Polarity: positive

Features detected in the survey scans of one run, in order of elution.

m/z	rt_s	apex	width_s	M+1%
527.430	952	7.2e1	7	-
650.641	952	7.2e1	4	-
660.642	952	6.3e1	5	-
603.572	952	6.0e1	4	-
613.530	952	5.4e1	4	-
554.440	952	5.0e1	4	-
365.295	952	4.4e1	12	-
375.273	952	3.8e1	11	-
486.512	952	2.9e1	5	-
535.502	952	1.1e2	18	-
527.438	952	9.1e1	4	-
411.364	952	7.4e1	7	-
626.556	952	7.3e1	4	-
499.407	952	6.8e1	25	-
397.341	952	6.0e1	14	-
672.637	952	5.9e1	8	-
407.931	952	4.9e1	5	-
419.340	952	4.8e1	6	-
102.085	952	4.4e1	10	-
322.296	952	3.9e1	11	-
523.497	953	1.1e2	18	-
366.320	953	8.9e1	20	-
561.510	953	8.6e1	11	-
582.599	953	7.2e1	4	-
409.358	953	5.7e1	11	-
716.561	953	4.8e1	4	-
660.499	953	4.8e1	7	-
514.426	953	4.8e1	5	-
760.585	953	4.0e1	6	-
565.550	953	1.0e2	19	-
529.433	953	1.0e2	3	-
487.382	953	9.9e1	7	-
618.600	953	9.8e1	29	-
363.269	953	9.7e1	9	-
497.479	953	8.9e1	7	-
553.554	953	8.0e1	9	-
605.579	953	7.5e1	5	-
421.353	953	7.2e1	22	-
491.435	953	6.9e1	16	-
607.597	953	6.7e1	13	-
698.611	953	5.8e1	3	-
714.577	953	4.8e1	4	-
651.666	953	3.2e1	5	-
512.515	954	1.0e2	9	-
558.502	954	1.0e2	12	-
525.513	954	9.4e1	7	-
475.396	954	9.1e1	16	-
435.368	954	8.3e1	24	-
568.479	954	7.9e1	6	-
479.432	954	7.3e1	16	-
497.486	954	7.2e1	7	-
597.502	954	6.3e1	11	-
601.548	954	5.7e1	4	-
349.294	954	5.1e1	9	-
688.536	954	4.0e1	3	-
659.642	954	3.1e1	7	-
490.433	954	8.4e1	2	-
464.420	954	8.1e1	14	-
517.449	954	7.0e1	3	-
631.502	954	4.7e1	6	-
431.333	954	3.6e1	7	-
449.385	955	7.7e1	8	-
481.443	955	7.6e1	7	-
327.254	955	3.1e1	3	-
702.711	955	3.0e1	8	-
549.511	955	1.1e2	3	-
485.386	955	1.1e2	19	-
648.649	955	1.0e2	9	-
423.354	955	9.6e1	8	-
616.474	955	9.6e1	32	-
505.450	955	9.5e1	4	-
636.645	955	8.9e1	23	-
591.559	955	8.2e1	3	-
499.401	955	7.4e1	12	-
513.421	955	7.3e1	11	-
313.242	955	5.8e1	5	-
541.556	955	4.9e1	4	-
142.994	955	4.1e1	11	-
442.349	955	3.8e1	3	-
705.534	955	3.3e1	5	-
927.258	955	2.9e1	4	-
525.519	956	9.8e1	24	-
634.634	956	9.7e1	5	-
492.454	956	9.5e1	14	-
547.501	956	8.4e1	3	-
624.637	956	7.9e1	7	-
439.385	956	7.6e1	7	-
394.346	956	6.1e1	8	-
599.536	956	5.8e1	4	-
141.989	956	5.6e1	6	-
790.608	956	5.3e1	8	-
652.673	956	5.2e1	7	-
571.478	956	1.1e2	8	-
602.564	956	1.1e2	33	-
380.212	956	9.5e1	6	-
451.388	956	9.2e1	15	-
557.465	956	8.9e1	22	-
453.403	956	8.3e1	5	-
612.541	956	8.3e1	5	-
613.527	956	6.6e1	4	-
568.469	956	6.0e1	6	-
655.570	956	5.0e1	6	-
533.371	956	4.6e1	4	-
412.381	956	4.4e1	3	-
651.657	956	4.1e1	3	-
678.265	956	4.0e1	22	-
527.546	956	3.9e1	6	-
761.585	956	2.9e1	7	-
553.556	957	9.0e1	5	-
186.980	957	7.2e1	7	-
429.326	957	6.0e1	4	-
382.204	957	5.7e1	5	-
555.575	957	5.6e1	10	-
638.664	957	5.0e1	5	-
690.683	957	4.2e1	7	-
1118.398	957	3.6e1	3	-
514.533	957	3.4e1	4	-
282.280	957	2.9e1	13	-
519.465	957	9.4e1	8	-
540.451	957	7.0e1	3	-
660.648	957	7.0e1	12	-
703.554	957	5.7e1	8	-
486.403	957	5.6e1	4	-
658.634	957	5.1e1	16	-
419.334	957	5.1e1	7	-
420.364	957	4.5e1	5	-
339.190	957	4.4e1	3	-
458.371	957	4.1e1	8	-
673.542	957	3.8e1	7	-
730.565	957	3.8e1	8	-
518.466	958	1.1e2	12	-
577.549	958	1.0e2	7	-
493.455	958	8.0e1	4	-
476.409	958	6.9e1	3	-
419.326	958	5.2e1	7	-
541.443	958	4.8e1	5	-
378.213	958	4.4e1	4	-
466.431	958	1.0e2	8	-
638.650	958	7.6e1	5	-
408.364	958	7.2e1	25	-
516.456	958	7.0e1	4	-
659.519	958	6.9e1	12	-
467.435	958	6.8e1	5	-
664.673	958	6.3e1	10	-
291.256	958	6.2e1	25	-
747.580	958	5.9e1	10	-
633.614	958	5.7e1	12	-
619.603	958	4.8e1	5	-
678.256	958	4.3e1	4	-
406.938	958	3.5e1	9	-
113.966	958	3.1e1	9	-
621.434	958	3.0e1	6	-
634.622	959	9.6e1	3	-
596.613	959	9.2e1	8	-
640.575	959	6.4e1	5	-
790.595	959	5.7e1	16	69
383.325	959	5.5e1	8	-
354.289	959	5.2e1	6	-
597.494	959	4.9e1	4	-
472.380	959	4.4e1	9	-
402.296	959	4.2e1	4	-
744.590	959	3.8e1	3	-
485.492	959	3.8e1	4	-
610.199	959	3.7e1	11	-
509.479	959	1.1e2	13	-
648.639	959	8.9e1	5	-
453.411	959	7.4e1	5	-
353.297	959	5.6e1	6	-
582.492	959	5.2e1	4	-
500.413	959	4.3e1	4	-
322.302	959	4.2e1	12	-
441.373	960	1.0e2	7	-
478.439	960	9.0e1	10	-
642.567	960	8.9e1	4	-
487.372	960	8.8e1	4	-
603.543	960	8.6e1	3	-
630.598	960	8.6e1	24	-
541.548	960	5.9e1	3	-
353.290	960	5.6e1	14	-
470.460	960	5.5e1	4	-
352.307	960	4.5e1	7	-
481.360	960	4.2e1	4	-
500.508	960	3.6e1	4	-
588.414	960	3.0e1	4	-
241.890	960	3.0e1	9	-
466.421	960	1.0e2	9	-
437.372	960	8.1e1	8	-
433.355	960	6.9e1	18	-
501.416	960	6.6e1	7	-
448.384	960	5.4e1	4	-
688.522	960	4.9e1	7	-
567.462	960	3.8e1	4	-
543.452	961	9.1e1	6	-
425.370	961	8.0e1	5	-
670.590	961	7.9e1	8	-
568.480	961	6.8e1	3	-
476.421	961	6.5e1	10	-
676.674	961	6.3e1	14	-
555.564	961	5.7e1	4	-
649.647	961	4.7e1	5	-
